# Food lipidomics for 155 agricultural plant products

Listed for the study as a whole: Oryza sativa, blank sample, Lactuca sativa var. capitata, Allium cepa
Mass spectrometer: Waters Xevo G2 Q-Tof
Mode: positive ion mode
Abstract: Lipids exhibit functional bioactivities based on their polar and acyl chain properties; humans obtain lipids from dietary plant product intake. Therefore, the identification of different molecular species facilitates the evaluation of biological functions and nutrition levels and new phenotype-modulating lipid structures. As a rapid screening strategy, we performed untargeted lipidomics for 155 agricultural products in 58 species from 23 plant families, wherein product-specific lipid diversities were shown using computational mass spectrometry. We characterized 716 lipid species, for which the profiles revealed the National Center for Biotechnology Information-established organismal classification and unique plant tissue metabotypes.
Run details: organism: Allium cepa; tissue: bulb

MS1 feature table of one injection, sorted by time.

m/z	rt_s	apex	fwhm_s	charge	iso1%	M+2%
575.500	483	2.8e2	6	-	-	-
190.958	483	9.0e2	5	-	-	-
922.785	483	5.7e2	5	-	-	-
658.609	483	5.3e2	4	-	-	-
891.731	483	2.8e2	2	-	-	-
714.511	484	7.3e2	4	-	-	-
711.470	484	3.8e2	3	-	-	-
1130.340	484	3.4e2	4	-	-	-
922.771	484	8.1e2	3	-	-	-
690.506	484	5.6e2	20	-	-	-
1014.857	484	4.6e2	3	-	-	-
694.471	484	4.4e2	2	-	-	-
890.745	484	4.4e2	3	-	-	-
923.789	484	3.5e2	7	-	-	-
955.805	484	2.7e2	3	-	-	-
954.809	485	2.6e2	4	-	-	-
169.128	485	9.0e2	3	-	-	-
820.743	485	8.4e2	9	1	62	-
690.516	485	4.4e2	5	-	-	-
861.789	485	4.0e2	4	-	-	-
890.700	485	2.6e2	6	-	-	-
887.778	486	9.8e2	2	-	-	-
867.690	486	4.2e2	2	-	-	-
536.440	486	2.7e2	1	-	-	-
808.741	486	8.5e2	3	1	55	-
190.954	486	8.1e2	2	-	-	-
783.739	486	3.3e2	2	-	-	-
129.104	486	4.3e2	5	-	-	-
888.782	486	7.1e2	2	-	-	-
1000.870	486	5.5e2	2	-	-	-
682.649	486	5.3e2	4	-	-	-
708.667	486	4.8e2	2	-	-	-
195.125	486	3.5e2	1	-	-	-
1070.364	486	3.5e2	1	-	-	-
241.203	486	2.7e2	1	-	-	-
1068.356	487	3.6e2	3	-	-	-
1069.348	487	4.1e2	3	-	-	-
710.466	487	4.1e2	2	-	-	-
694.456	487	3.1e2	1	-	-	-
911.783	487	2.7e2	5	-	-	-
708.678	487	6.3e2	2	-	-	-
338.344	487	5.5e2	3	-	-	-
820.727	487	5.3e2	3	1	74	-
118.087	487	5.0e2	2	-	-	-
809.725	487	4.1e2	3	-	-	-
683.664	487	3.3e2	1	-	-	-
758.554	487	3.2e2	3	-	-	-
887.788	488	9.4e2	8	-	-	-
167.034	488	4.3e2	5	-	-	-
199.173	488	2.8e2	4	-	-	-
688.486	488	9.4e2	9	-	-	-
171.152	488	6.6e2	2	-	-	-
693.446	488	4.6e2	3	-	-	-
916.782	488	3.4e2	2	-	-	-
147.933	488	8.9e2	7	-	-	-
1124.950	488	4.7e2	8	-	-	-
156.115	488	4.2e2	5	-	-	-
760.578	488	3.9e2	3	-	-	-
573.492	489	3.2e2	2	-	-	-
1140.964	489	7.2e2	5	-	-	-
392.286	489	4.8e2	3	-	-	-
709.666	489	4.0e2	2	-	-	-
967.831	490	6.4e2	5	-	-	-
961.807	490	2.7e2	5	-	-	-
928.790	491	7.5e2	3	-	-	-
1144.923	491	4.1e2	5	1	80	-
1124.970	491	3.7e2	7	-	-	-
808.741	491	8.5e2	3	-	-	-
875.809	491	7.4e2	7	-	-	-
960.839	491	5.6e2	5	-	-	-
961.650	491	3.6e2	6	-	-	-
929.844	491	2.7e2	5	-	-	-
688.495	492	8.3e2	6	-	-	-
1002.884	492	6.5e2	7	-	-	-
871.534	492	2.8e2	7	-	-	-
928.826	493	8.9e2	6	-	-	-
943.823	493	7.4e2	7	-	-	-
809.755	493	4.1e2	9	-	-	-
130.049	493	3.4e2	7	-	-	-
338.339	493	3.0e2	5	-	-	-
879.760	493	2.9e2	6	-	-	-
716.519	493	2.7e2	6	-	-	-
188.959	494	8.8e2	17	-	-	-
279.158	494	3.5e2	7	-	-	-
972.832	495	4.8e2	6	-	-	-
956.816	495	4.8e2	4	-	-	-
797.753	495	4.4e2	4	-	-	-
1028.888	496	9.2e2	6	1	67	24
968.820	496	9.8e2	7	-	-	-
147.928	496	9.1e2	9	-	-	-
954.820	496	8.5e2	7	-	-	-
986.838	496	5.1e2	6	-	-	-
689.500	496	4.1e2	13	-	-	-
392.277	496	3.5e2	5	-	-	-
835.778	496	3.0e2	5	-	-	-
1029.880	497	4.8e2	3	-	-	-
714.516	497	4.7e2	11	-	-	-
902.812	498	8.6e2	9	1	30	-
834.759	498	8.1e2	7	-	-	-
712.500	498	4.1e2	10	1	41	-
871.579	498	4.0e2	15	-	-	-
920.757	498	3.6e2	4	-	-	-
835.737	498	3.4e2	4	-	-	-
926.798	499	7.8e2	3	-	-	-
710.491	499	4.2e2	8	-	-	-
926.833	499	4.1e2	4	-	-	-
865.714	499	3.6e2	4	-	-	-
171.148	500	5.3e2	5	-	-	-
171.136	501	4.7e2	7	-	-	-
338.346	501	4.3e2	6	-	-	-
693.466	501	2.9e2	2	-	-	-
690.518	501	3.7e2	4	-	-	-
942.805	501	3.4e2	2	-	-	-
190.958	501	9.7e2	7	-	-	-
927.791	501	9.5e2	2	-	-	-
965.848	501	6.6e2	2	1	41	-
129.102	501	3.9e2	3	-	-	-
241.199	501	3.5e2	2	-	-	-
167.035	501	6.6e2	5	-	-	-
689.486	501	4.4e2	3	-	-	-
199.175	501	3.9e2	4	-	-	-
710.472	501	3.0e2	2	-	-	-
907.716	502	3.6e2	5	1	52	-
811.752	502	3.5e2	4	-	-	-
1003.882	502	3.3e2	2	-	-	-
891.744	502	8.7e2	3	1	48	15
149.017	502	4.5e2	1	-	-	-
863.794	502	3.6e2	5	-	-	-
251.126	502	3.5e2	3	-	-	-
149.932	502	7.8e2	6	-	-	-
957.830	502	3.3e2	5	-	-	-
915.803	502	3.1e2	3	-	-	-
170.133	503	6.3e2	3	-	-	-
900.821	503	5.0e2	2	-	-	-
913.827	503	3.0e2	3	-	-	-
914.824	503	3.8e2	4	-	-	-
171.145	504	4.2e2	2	-	-	-
890.804	504	2.7e2	2	-	-	-
929.813	504	7.4e2	4	-	-	-
810.743	504	4.8e2	4	-	-	-
693.448	504	4.5e2	4	-	-	-
199.171	504	3.5e2	2	-	-	-
710.481	505	3.8e2	4	-	-	-
872.567	505	2.7e2	4	-	-	-
926.813	505	2.6e2	4	-	-	-
170.125	505	8.8e2	3	-	-	-
279.158	505	5.4e2	2	-	-	-
811.758	505	5.1e2	2	-	-	-
914.791	505	5.0e2	2	-	-	-
1016.871	505	4.2e2	3	-	-	-
872.599	505	4.2e2	3	-	-	-
714.493	505	3.6e2	2	-	-	-
279.164	506	3.6e2	5	-	-	-
784.597	506	3.5e2	2	-	-	-
129.097	506	3.3e2	3	-	-	-
392.296	506	3.2e2	2	-	-	-
190.953	506	7.0e2	2	-	-	-
918.800	506	3.5e2	3	-	-	-
978.868	506	2.6e2	3	-	-	-
149.930	506	9.0e2	3	-	-	-
864.781	506	5.8e2	2	-	-	-
862.793	506	3.8e2	3	-	-	-
688.486	507	8.9e2	7	-	-	-
853.724	507	6.9e2	4	-	-	-
188.960	507	6.7e2	7	-	-	-
913.816	507	3.4e2	3	-	-	-
712.482	507	3.3e2	4	1	63	-
891.823	507	4.8e2	6	-	-	-
869.699	507	3.2e2	4	-	-	-
149.934	508	9.7e2	4	-	-	-
810.757	508	9.6e2	10	-	-	-
689.499	508	4.2e2	7	-	-	-
854.738	508	3.3e2	5	-	-	-
912.811	508	7.3e2	4	-	-	-
851.769	508	5.3e2	4	-	-	-
716.520	508	4.3e2	5	-	-	-
118.087	508	3.9e2	5	-	-	-
895.695	509	4.6e2	5	-	-	-
948.802	510	4.0e2	7	-	-	-
852.793	510	3.5e2	4	-	-	-
931.848	510	2.8e2	7	-	-	-
990.885	510	8.7e2	3	-	-	-
964.847	510	5.4e2	5	-	-	-
948.825	510	5.2e2	3	-	-	-
710.472	510	4.9e2	2	-	-	-
930.830	511	7.5e2	5	1	55	41
945.815	511	7.2e2	5	-	-	-
129.101	511	3.9e2	6	-	-	-
962.847	511	3.8e2	8	-	-	-
944.831	512	9.7e2	9	-	-	-
918.849	512	8.5e2	4	-	-	-
896.701	512	7.4e2	5	-	-	-
889.769	512	3.7e2	6	-	-	-
279.153	512	3.5e2	10	-	-	-
949.835	512	3.3e2	6	-	-	-
1004.899	513	6.3e2	6	1	59	-
971.859	513	6.2e2	8	-	-	-
871.574	513	4.1e2	3	-	-	-
188.953	514	6.5e2	11	-	-	-
974.838	514	4.2e2	11	-	-	-
1017.887	515	7.0e2	5	1	33	-
188.963	515	5.2e2	6	-	-	-
712.508	515	4.2e2	8	-	-	-
904.833	515	3.8e2	5	-	-	-
956.825	515	7.3e2	7	-	-	-
690.507	515	5.3e2	19	-	-	-
970.849	515	5.0e2	9	-	-	-
714.509	515	3.9e2	5	-	-	-
111.093	515	3.0e2	6	-	-	-
921.737	516	8.7e2	4	1	69	-
928.849	516	8.1e2	3	-	-	-
1030.906	516	5.3e2	4	-	-	-
922.731	516	5.0e2	5	-	-	-
944.879	516	3.0e2	5	-	-	-
836.776	517	8.0e2	8	-	-	-
989.870	517	3.0e2	8	-	-	-
825.792	517	2.8e2	6	-	-	-
1016.861	517	4.2e2	3	-	-	-
877.806	517	3.2e2	2	1	31	-
864.785	518	6.7e2	7	1	30	-
907.783	518	6.1e2	5	-	-	-
671.455	518	5.0e2	2	-	-	-
118.084	519	4.1e2	2	-	-	-
693.467	519	5.8e2	3	-	-	-
874.824	520	3.6e2	2	-	-	-
905.791	520	4.3e2	3	-	-	-
573.486	520	3.0e2	3	-	-	-
836.760	520	4.0e2	2	-	-	-
716.519	520	2.8e2	2	-	-	-
691.510	521	3.4e2	1	-	-	-
689.492	521	3.6e2	2	-	-	-
279.158	521	4.6e2	3	-	-	-
338.343	521	4.5e2	1	-	-	-
171.151	521	3.5e2	2	-	-	-
904.841	521	2.9e2	3	-	-	-
929.828	521	9.2e2	4	-	-	-
872.572	521	5.5e2	1	-	-	-
693.439	521	4.4e2	5	-	-	-
710.468	521	4.2e2	1	-	-	-
874.771	521	4.2e2	2	-	-	-
969.857	521	3.9e2	5	-	-	-
118.086	521	3.0e2	3	-	-	-
392.290	522	4.5e2	4	-	-	-
129.102	522	3.3e2	3	-	-	-
942.823	522	3.3e2	3	-	-	-
712.490	522	4.1e2	5	-	-	-
689.502	522	3.7e2	1	-	-	-
950.811	522	6.8e2	4	-	-	-
928.814	522	9.8e2	3	-	-	-
149.019	522	7.3e2	2	-	-	-
167.034	522	4.9e2	3	-	-	-
915.829	522	4.8e2	2	-	-	-
207.158	522	4.1e2	3	-	-	-
139.122	522	2.7e2	2	-	-	-
672.468	523	4.9e2	2	-	-	-
188.958	523	9.6e2	9	-	-	-
893.745	523	4.5e2	2	-	-	-
171.145	523	3.1e2	1	-	-	-
951.841	523	6.1e2	2	1	62	-
952.825	523	5.1e2	2	-	-	-
241.709	523	3.8e2	2	-	-	-
129.105	523	3.6e2	1	-	-	-
714.494	524	4.5e2	2	-	-	-
826.790	524	4.2e2	2	-	-	-
367.334	524	3.8e2	2	-	-	-
139.037	524	3.6e2	1	-	-	-
875.796	524	3.5e2	1	-	-	-
167.038	524	3.3e2	2	-	-	-
930.829	524	6.6e2	6	1	37	-
241.208	524	4.2e2	3	-	-	-
169.133	524	4.9e2	1	-	-	-
573.497	524	2.7e2	2	-	-	-
950.833	525	8.9e2	4	-	-	-
279.163	525	3.0e2	3	-	-	-
866.810	525	2.9e2	2	-	-	-
710.471	525	4.9e2	4	-	-	-
171.149	525	4.6e2	2	-	-	-
690.520	525	4.2e2	3	-	-	-
690.498	526	8.2e2	4	-	-	-
865.794	526	5.2e2	3	-	-	-
671.465	526	3.2e2	3	-	-	-
188.953	526	7.0e2	4	-	-	-
928.802	526	2.8e2	2	-	-	-
825.771	526	8.7e2	2	-	-	-
338.346	526	4.5e2	3	-	-	-
991.850	526	4.0e2	2	-	-	-
1090.974	526	2.8e2	5	-	-	-
688.492	527	9.2e2	10	-	-	-
199.169	527	4.2e2	3	-	-	-
853.785	527	3.0e2	1	-	-	-
929.841	527	2.8e2	3	-	-	-
129.103	528	5.0e2	2	-	-	-
864.792	528	4.3e2	2	-	-	-
871.575	528	4.2e2	3	-	-	-
716.529	528	4.0e2	4	-	-	-
916.832	528	2.7e2	2	-	-	-
914.820	528	5.6e2	2	-	-	-
692.525	528	4.3e2	1	-	-	-
918.840	528	3.6e2	2	-	-	-
392.276	528	3.1e2	2	-	-	-
855.746	529	6.8e2	2	-	-	-
866.812	529	3.2e2	1	-	-	-
573.487	529	3.0e2	3	-	-	-
872.572	529	3.0e2	4	-	-	-
689.499	529	5.8e2	3	-	-	-
695.454	530	3.3e2	2	-	-	-
856.753	530	2.9e2	2	-	-	-
920.828	530	2.6e2	5	-	-	-
914.797	530	5.2e2	3	-	-	-
915.811	530	4.8e2	4	-	-	-
893.799	530	4.0e2	4	-	-	-
932.822	530	3.1e2	3	-	-	-
784.590	530	3.0e2	5	-	-	-
710.458	530	3.0e2	2	-	-	-
872.587	530	2.9e2	4	-	-	-
209.080	530	2.6e2	7	-	-	-
992.879	531	4.6e2	4	-	-	-
993.897	531	3.8e2	3	-	-	-
964.800	531	3.9e2	6	-	-	-
947.830	531	3.1e2	6	-	-	-
882.751	532	8.5e2	3	-	-	-
169.135	532	3.5e2	3	-	-	-
130.051	533	2.8e2	11	-	-	-
169.130	533	2.6e2	2	-	-	-
919.824	533	5.4e2	2	-	-	-
839.767	533	3.0e2	4	-	-	-
280.157	533	2.6e2	2	-	-	-
882.760	534	6.4e2	3	-	-	-
905.821	534	5.7e2	4	-	-	-
712.488	534	4.0e2	10	1	43	-
695.460	534	2.6e2	3	-	-	-
964.837	535	3.6e2	4	-	-	-
907.747	535	4.2e2	3	-	-	-
693.445	535	3.6e2	6	-	-	-
139.041	535	2.6e2	4	-	-	-
688.497	535	8.9e2	8	-	-	-
839.775	535	4.6e2	4	-	-	-
710.467	535	4.4e2	5	-	-	-
909.773	535	2.8e2	2	-	-	-
149.027	535	5.6e2	3	-	-	-
111.092	535	4.7e2	2	-	-	-
392.285	535	3.1e2	3	-	-	-
1018.904	536	2.9e2	4	1	96	-
917.824	536	7.6e2	2	-	-	-
972.851	536	6.3e2	2	-	-	-
714.518	536	4.7e2	2	-	-	-
908.779	536	4.2e2	3	-	-	-
111.097	536	2.6e2	3	-	-	-
945.851	536	7.3e2	2	-	-	-
918.809	536	5.5e2	3	-	-	-
905.837	536	4.9e2	2	-	-	-
715.409	536	4.9e2	2	-	-	-
171.150	536	3.4e2	8	-	-	-
923.753	536	3.1e2	9	-	-	-
688.507	537	7.1e2	2	-	-	-
129.105	537	4.3e2	5	-	-	-
924.748	537	3.1e2	2	1	49	-
392.277	537	2.9e2	3	-	-	-
1032.909	537	2.8e2	2	-	-	-
129.102	537	8.2e2	1	-	-	-
241.205	537	2.9e2	5	-	-	-
946.830	538	2.8e2	2	-	-	-
690.501	538	7.5e2	5	-	-	-
905.854	538	4.3e2	1	-	-	-
188.957	538	8.9e2	4	-	-	-
838.789	538	7.6e2	4	1	31	-
908.790	538	4.7e2	2	-	-	-
905.824	538	3.5e2	3	-	-	-
990.863	538	4.0e2	2	-	-	-
708.670	538	2.6e2	3	-	-	-
689.503	539	5.1e2	4	-	-	-
758.574	539	3.6e2	2	-	-	-
111.090	539	3.5e2	2	-	-	-
864.789	539	3.0e2	1	-	-	-
944.857	539	8.7e2	3	-	-	-
872.564	539	3.5e2	2	-	-	-
934.766	539	3.0e2	1	-	-	-
125.106	539	2.9e2	2	-	-	-
970.860	540	9.6e2	2	1	30	-
129.102	540	5.0e2	2	-	-	-
667.619	540	8.6e2	5	1	17	-
118.086	540	3.0e2	5	-	-	-
688.486	540	9.1e2	6	-	-	-
397.384	540	7.3e2	3	-	-	-
693.443	540	5.9e2	5	-	-	-
712.495	540	3.7e2	5	-	-	-
147.932	541	9.4e2	4	-	-	-
149.931	541	9.0e2	7	-	-	-
167.036	541	5.9e2	11	-	-	-
710.475	541	5.5e2	2	-	-	-
865.798	541	3.8e2	2	-	-	-
279.154	541	3.1e2	2	-	-	-
931.846	541	3.5e2	4	1	48	-
871.569	541	3.3e2	4	-	-	-
971.874	541	4.3e2	3	-	-	-
169.131	542	3.7e2	2	-	-	-
167.032	542	3.5e2	5	-	-	-
573.485	542	2.9e2	3	-	-	-
713.513	542	3.3e2	2	-	-	-
783.500	542	2.7e2	2	-	-	-
